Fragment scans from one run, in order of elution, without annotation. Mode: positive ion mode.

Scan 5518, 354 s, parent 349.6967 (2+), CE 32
strong (>30%): 70.065 195.112 389.219
medium (5-30%): 84.080 110.072 129.102 163.112 181.115 213.122 243.639 244.137 261.062 292.167 310.176

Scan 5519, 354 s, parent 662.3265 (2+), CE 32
strong (>30%): 101.071 102.055 110.072 129.102 130.050 147.077 185.165 213.160 743.367 770.870 771.129 775.386
medium (5-30%): 766.366 766.628

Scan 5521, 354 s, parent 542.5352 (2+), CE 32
strong (>30%): 120.081 129.102
medium (5-30%): 84.044 84.081 86.097 102.055 106.050 110.072 121.084 253.119 509.924 523.928 529.937 535.940

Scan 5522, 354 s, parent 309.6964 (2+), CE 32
strong (>30%): 86.096 110.072 309.698
medium (5-30%): 84.080 156.077 208.882 212.109 218.870 292.184 300.692 301.190 436.293 481.328 482.326

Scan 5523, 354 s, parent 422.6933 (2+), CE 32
strong (>30%): 70.065 229.154
medium (5-30%): 70.029 84.044 84.081 86.097 88.040 110.071 129.103 185.055 357.150 399.697 599.202 616.228

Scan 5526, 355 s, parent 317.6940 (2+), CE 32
strong (>30%): 84.081 110.071 284.173 299.683 308.690 317.694
medium (5-30%): 129.103 147.114 156.077 266.162 300.184 309.193 315.196 424.261

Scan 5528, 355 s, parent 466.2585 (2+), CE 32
strong (>30%): 70.065 74.060 84.044 84.081 86.097 110.072 129.103
medium (5-30%): 72.081 101.071 130.051 203.103 223.147 468.750 539.254

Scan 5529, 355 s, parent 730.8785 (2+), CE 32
strong (>30%): 730.883
medium (5-30%): 120.081 129.102 604.823 678.358
weak (<5%): 222.124 240.134 253.119 590.827 605.323 664.361 678.856 721.877 892.452

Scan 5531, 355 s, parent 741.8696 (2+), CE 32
strong (>30%): 741.873
weak (<5%): 120.081 129.102 588.224 601.818 615.814 616.310 675.349 689.348 698.353 698.842 710.872 732.873 733.358

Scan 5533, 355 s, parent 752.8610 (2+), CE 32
strong (>30%): 752.861
medium (5-30%): 737.859 743.856 744.349
weak (<5%): 110.072 129.103 722.844 728.850 729.340 734.834 735.333 738.342 742.859 744.832

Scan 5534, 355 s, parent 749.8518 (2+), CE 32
strong (>30%): 749.856
medium (5-30%): 734.851 735.337 740.851 741.340
weak (<5%): 129.103 704.840 710.840 711.331 719.845 720.336 725.845 726.333 731.845

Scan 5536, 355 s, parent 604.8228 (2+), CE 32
strong (>30%): 129.102 604.823
medium (5-30%): 84.045 84.081 110.071 130.106 240.134 590.827 591.324 595.819
weak (<5%): 102.055 222.124 540.303 596.316

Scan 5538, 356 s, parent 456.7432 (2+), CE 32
strong (>30%): 70.065 86.096 110.071 129.102 201.123 428.712 428.963
medium (5-30%): 84.045 84.081 105.066 456.748 571.279 571.610 684.361

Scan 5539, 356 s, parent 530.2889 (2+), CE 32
strong (>30%): 84.045 84.081 86.096 110.071 129.102 521.286
medium (5-30%): 101.071 102.056 120.081 187.147 241.081 261.159 459.294 521.780

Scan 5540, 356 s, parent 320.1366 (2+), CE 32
strong (>30%): 86.096 298.124 320.137
medium (5-30%): 84.044 84.081 232.576 289.119 289.613 290.045 298.625 308.055 311.131 354.059 482.155

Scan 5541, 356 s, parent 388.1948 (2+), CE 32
strong (>30%): 133.061 231.098
medium (5-30%): 70.065 72.081 84.045 84.081 87.055 102.055 129.102 187.071 203.103 204.098 360.139 473.221

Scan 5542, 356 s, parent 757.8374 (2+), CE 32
strong (>30%): 129.102 748.834 757.829
medium (5-30%): 110.072 724.827 733.336 733.823 734.310 739.820 742.337 742.827 743.313 748.342 749.324

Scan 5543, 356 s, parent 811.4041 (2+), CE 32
strong (>30%): 129.102 185.166 730.876 731.379 742.890 743.370 784.881 793.904 794.428 802.904 803.394
medium (5-30%): 120.081 302.771 751.875

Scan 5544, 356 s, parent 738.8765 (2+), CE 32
strong (>30%): 738.871
medium (5-30%): 105.066 110.072 120.081 129.102 185.165 216.099 674.800 721.312 729.842 730.348 938.479 1002.506 1002.991

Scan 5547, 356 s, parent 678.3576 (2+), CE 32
strong (>30%): 678.358
medium (5-30%): 110.072 120.081 129.102 216.097 604.827 664.360 664.860 669.350 831.401
weak (<5%): 105.066 240.135 605.325 669.849

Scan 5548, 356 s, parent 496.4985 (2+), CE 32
strong (>30%): 70.065 84.045 84.081 110.072 120.081 129.102 479.903 732.385
medium (5-30%): 86.096 201.123 473.900 480.235 485.905 489.907

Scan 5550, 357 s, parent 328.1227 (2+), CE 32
strong (>30%): 84.044 86.097 297.105 306.110 312.065
medium (5-30%): 84.081 132.102 169.062 266.057 284.068 294.054 297.602 306.612 328.123

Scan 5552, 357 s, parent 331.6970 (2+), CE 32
strong (>30%): 175.119 312.178 322.692 331.697
medium (5-30%): 70.065 110.071 112.088 156.593 297.183 313.687 314.186 315.195 323.193
weak (<5%): 156.077

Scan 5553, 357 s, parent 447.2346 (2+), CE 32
strong (>30%): 84.081 129.102 447.235
medium (5-30%): 84.044 86.096 88.040 110.071 134.045 195.088 389.718 438.722 442.276 460.281 545.293

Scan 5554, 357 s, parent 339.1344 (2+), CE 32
strong (>30%): 84.045 278.107 292.103 301.109 301.610 314.116
medium (5-30%): 86.097 269.100 278.607 291.116 300.614 320.073 323.121 387.149

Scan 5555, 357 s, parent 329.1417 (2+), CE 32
strong (>30%): 84.044 86.096 298.118 306.611 311.113 312.063 320.135
medium (5-30%): 84.081 132.102 169.061 291.128 297.607 313.064 320.633

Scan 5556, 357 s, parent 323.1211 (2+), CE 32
strong (>30%): 84.044 86.096 269.100 278.105 278.607 291.120 292.103 301.111
medium (5-30%): 84.081 110.071 156.077 268.125 275.124 300.617

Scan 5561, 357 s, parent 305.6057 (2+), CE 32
strong (>30%): 84.044 84.081 86.097 288.144 312.064
medium (5-30%): 132.102 159.092 160.095 169.061 218.869 262.085 284.071 294.055 297.104

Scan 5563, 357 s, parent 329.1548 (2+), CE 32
strong (>30%): 84.044 86.096 306.611 311.112 312.064 313.066 320.133
medium (5-30%): 84.081 87.100 132.102 291.129 297.606 298.118 307.111

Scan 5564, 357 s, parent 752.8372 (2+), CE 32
strong (>30%): 752.845
medium (5-30%): 110.071 129.102 156.077 737.846 743.848 744.344
weak (<5%): 195.085 728.848 729.341 734.829 735.339 738.354 743.368

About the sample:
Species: Homo sapiens
Acquired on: Thermo Q Exactive HF-X Orbitrap
Preparation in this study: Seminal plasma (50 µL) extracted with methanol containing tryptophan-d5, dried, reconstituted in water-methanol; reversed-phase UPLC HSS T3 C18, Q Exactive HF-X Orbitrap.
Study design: Pilot study testing the feasibility of untargeted metabolomics on human seminal plasma from a cohort on environmental effects on sperm and development. Samples are grouped by semen quality and live birth outcome, alongside NIST plasma reference material and pooled QC samples.
This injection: birth outcome: Live birth; material: seminal plasma; clinical group: normal semen quality; seminal quality: NSQ
Data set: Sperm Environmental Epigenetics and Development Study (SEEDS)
